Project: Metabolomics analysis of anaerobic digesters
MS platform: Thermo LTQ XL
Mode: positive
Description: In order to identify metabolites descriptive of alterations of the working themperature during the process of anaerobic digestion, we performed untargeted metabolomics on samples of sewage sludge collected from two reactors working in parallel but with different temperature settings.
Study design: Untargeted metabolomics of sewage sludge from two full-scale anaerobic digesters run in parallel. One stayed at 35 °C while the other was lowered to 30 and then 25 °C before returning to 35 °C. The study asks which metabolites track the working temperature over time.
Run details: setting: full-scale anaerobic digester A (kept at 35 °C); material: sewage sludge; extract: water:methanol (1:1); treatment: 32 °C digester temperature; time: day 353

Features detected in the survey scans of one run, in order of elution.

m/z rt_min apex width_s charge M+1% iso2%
104.992 0.08 9.5e3 17 - - -
165.113 0.11 8.7e3 9 - - -
60.044 0.16 3.5e5 11 - - -
89.079 0.16 9.5e3 18 - - -
60.044 0.21 2.9e5 6 - - -
171.149 0.22 9.5e4 13 - - -
114.091 0.24 1.4e4 29 - - -
325.072 0.24 1.1e4 14 - - -
59.060 0.25 2.1e5 15 - - -
124.087 0.29 7.9e3 8 - - -
268.097 0.30 1.2e4 8 - - -
286.123 0.32 8.2e3 13 - - -
64.015 0.33 3.8e5 11 - - -
59.060 0.33 2.1e5 15 - - -
101.071 0.35 2.1e4 19 - - -
260.933 0.36 8.5e4 12 - - -
277.960 0.36 3.1e4 13 - - -
180.976 0.36 1.3e4 6 - - -
262.929 0.36 1.2e4 12 - - -
281.862 0.36 7.2e3 6 - - -
81.044 0.38 9.5e3 10 - - -
268.103 0.40 1.5e5 10 1 8 5
358.240 0.40 1.1e5 7 1 12 -
365.154 0.40 1.1e4 10 - - -
60.044 0.41 3.4e5 9 - - -
269.101 0.41 7.6e3 5 - - -
316.194 0.43 5.3e4 6 - - -
604.495 0.43 1.3e4 6 - - -
351.138 0.43 1.3e4 8 - - -
380.337 0.43 1.2e4 9 - - -
88.075 0.44 3.3e5 7 - - -
590.479 0.44 1.8e4 6 - - -
64.015 0.47 3.3e5 12 - - -
634.506 0.49 2.6e4 4 - - -
620.490 0.49 2.3e4 5 - - -
468.388 0.49 1.8e4 6 1 26 -
648.522 0.49 9.5e3 4 - - -
88.075 0.51 3.6e5 10 - - -
286.109 0.51 8.5e3 6 - - -
427.377 0.54 7.8e4 5 1 28 32
512.414 0.54 1.4e4 5 - - -
371.298 0.54 1.1e4 23 - - -
628.373 0.54 1.1e4 4 - - -
444.403 0.54 1.1e4 3 - - -
324.256 0.54 9.6e3 7 - - -
536.436 0.55 1.0e5 6 1 34 7
122.096 0.55 7.9e3 16 - - -
270.279 0.58 3.3e4 4 - - -
254.153 0.58 1.5e4 6 - - -
133.027 0.58 8.5e3 15 - - -
568.426 0.60 2.1e4 4 1 28 -
277.128 0.60 1.6e4 6 - - -
372.274 0.60 1.6e4 5 - - -
267.171 0.60 1.1e4 9 - - -
375.347 0.60 8.9e3 5 - - -
399.250 0.60 7.7e3 4 - - -
333.300 0.62 7.1e4 6 1 19 -
408.368 0.62 2.4e4 9 1 28 -
391.341 0.62 2.4e4 6 - - -
308.170 0.62 1.8e4 4 - - -
347.315 0.62 1.5e4 6 - - -
361.331 0.62 1.4e4 6 - - -
310.241 0.62 1.2e4 9 - - -
378.357 0.62 1.1e4 7 - - -
291.143 0.62 1.0e4 5 - - -
556.440 0.62 7.6e3 5 - - -
245.988 0.62 7.6e3 13 - - -
296.225 0.62 7.4e3 9 - - -
350.326 0.63 5.3e4 7 1 18 -
287.116 0.63 4.1e4 10 - - -
364.342 0.63 2.6e4 7 - - -
344.197 0.63 2.2e4 6 - - -
228.961 0.63 1.3e4 11 - - -
227.128 0.63 1.2e4 6 - - -
552.534 0.63 9.0e3 4 - - -
540.534 0.65 4.7e4 5 - - -
336.311 0.65 4.2e4 6 1 21 -
319.284 0.65 3.7e4 6 1 23 -
568.565 0.65 3.4e4 6 1 44 -
554.549 0.65 2.9e4 6 1 38 -
288.159 0.65 1.7e4 5 - - -
566.549 0.65 1.4e4 6 - - -
512.502 0.65 1.3e4 6 - - -
538.518 0.65 1.3e4 4 - - -
422.383 0.65 1.1e4 6 - - -
405.357 0.65 8.0e3 7 - - -
432.238 0.66 2.0e5 5 1 17 -
415.211 0.66 1.6e5 5 1 23 -
473.264 0.66 1.4e4 4 - - -
453.166 0.66 1.4e4 4 - - -
272.128 0.66 1.0e4 9 - - -
64.015 0.68 3.8e5 6 - - -
394.352 0.68 3.4e4 7 1 31 -
445.233 0.68 3.4e4 4 - - -
357.311 0.68 2.4e4 5 - - -
377.326 0.68 2.4e4 7 - - -
235.154 0.68 2.3e4 4 - - -
466.409 0.68 2.2e4 7 1 21 -
265.107 0.68 1.7e4 4 - - -
216.159 0.68 1.6e4 6 - - -
293.196 0.68 1.4e4 3 - - -
293.105 0.68 1.4e4 3 - - -
233.174 0.68 1.3e4 4 - - -
228.232 0.68 1.1e4 6 - - -
502.279 0.68 1.0e4 5 - - -
300.144 0.68 9.3e3 6 - - -
308.279 0.68 8.8e3 5 - - -
291.252 0.68 8.5e3 5 - - -
264.180 0.68 8.4e3 9 - - -
276.180 0.68 7.2e3 4 - - -
425.136 0.69 3.4e4 5 - - -
474.248 0.69 3.0e4 5 - - -
363.310 0.69 2.6e4 6 - - -
524.451 0.69 1.6e4 7 - - -
582.544 0.69 1.4e4 5 - - -
319.263 0.69 9.5e3 7 - - -
267.123 0.69 9.3e3 4 - - -
301.252 0.69 7.7e3 5 - - -
225.148 0.69 7.6e3 11 - - -
228.196 0.71 1.2e5 5 1 7 -
258.242 0.71 1.2e5 5 - - -
570.544 0.71 1.0e5 5 1 38 -
584.560 0.71 7.9e4 5 1 32 -
380.337 0.71 4.3e4 4 - - -
111.066 0.71 1.1e4 10 - - -
352.305 0.71 8.2e3 4 - - -
253.162 0.71 8.0e3 5 - - -
556.529 0.72 4.2e4 5 1 36 -
458.347 0.72 3.8e4 9 - - -
424.326 0.72 1.6e4 4 - - -
542.514 0.72 1.4e4 5 - - -
488.335 0.72 1.0e4 5 - - -
298.274 0.72 8.9e3 8 - - -
207.159 0.74 3.1e5 4 1 5 -
224.185 0.74 4.4e4 5 - - -
214.180 0.74 2.2e4 5 - - -
221.174 0.74 1.7e4 5 - - -
317.247 0.74 1.5e4 8 - - -
245.115 0.74 1.1e4 4 - - -
123.092 0.74 1.0e4 19 - - -
229.141 0.74 1.0e4 4 - - -
333.206 0.74 9.2e3 5 - - -
149.022 0.74 8.7e3 14 - - -
60.044 0.75 3.1e5 15 - - -
243.170 0.75 3.9e4 4 - - -
231.159 0.75 3.2e4 5 - - -
452.394 0.75 2.6e4 9 1 20 -
249.169 0.75 1.9e4 5 - - -
182.948 0.75 1.3e4 16 - - -
208.154 0.75 1.3e4 5 - - -
179.972 0.75 1.1e4 8 - - -
302.159 0.75 9.6e3 4 - - -
482.368 0.75 9.0e3 5 - - -
424.363 0.77 8.2e4 4 - - -
159.043 0.77 7.9e4 8 - - -
438.378 0.77 4.8e4 6 1 27 -
142.016 0.77 3.2e4 9 - - -
324.238 0.77 2.7e4 6 - - -
146.980 0.77 2.4e4 6 - - -
191.127 0.77 1.8e4 4 - - -
266.196 0.77 8.0e3 6 - - -
271.151 0.77 7.9e3 5 - - -
144.982 0.78 7.3e4 8 - - -
172.133 0.78 7.1e4 4 - - -
502.373 0.78 5.9e4 4 - - -
286.237 0.78 3.1e4 4 - - -
382.280 0.78 2.9e4 6 - - -
186.148 0.78 2.1e4 5 - - -
498.363 0.78 1.8e4 5 - - -
556.404 0.78 1.8e4 6 - - -
540.409 0.78 1.7e4 6 - - -
510.434 0.78 1.1e4 8 - - -
251.185 0.80 2.6e5 3 - - -
526.431 0.80 7.6e4 3 - - -
297.242 0.80 7.2e4 4 - - -
468.389 0.80 7.1e4 5 - - -
288.253 0.80 6.2e4 6 - - -
482.404 0.80 5.8e4 4 - - -
496.420 0.80 3.6e4 5 - - -
331.209 0.80 3.6e4 4 - - -
273.167 0.80 3.5e4 3 - - -
440.321 0.80 2.0e4 5 - - -
316.284 0.80 1.8e4 4 - - -
512.414 0.81 8.9e4 3 - - -
215.175 0.81 8.0e4 3 - - -
284.222 0.81 7.2e4 4 - - -
324.069 0.81 7.2e4 4 - - -
287.116 0.81 6.0e4 14 - - -
556.440 0.81 5.2e4 4 - - -
114.091 0.81 4.7e4 10 - - -
614.482 0.81 4.6e4 5 - - -
284.170 0.81 3.4e4 3 - - -
279.231 0.81 2.4e4 5 - - -
308.095 0.81 2.3e4 4 - - -
614.447 0.81 1.8e4 6 - - -
226.180 0.81 1.8e4 4 - - -
270.206 0.81 1.4e4 4 - - -
110.060 0.81 1.4e4 7 - - -
66.149 0.81 1.3e4 5 - - -
268.097 0.81 1.2e4 31 - - -
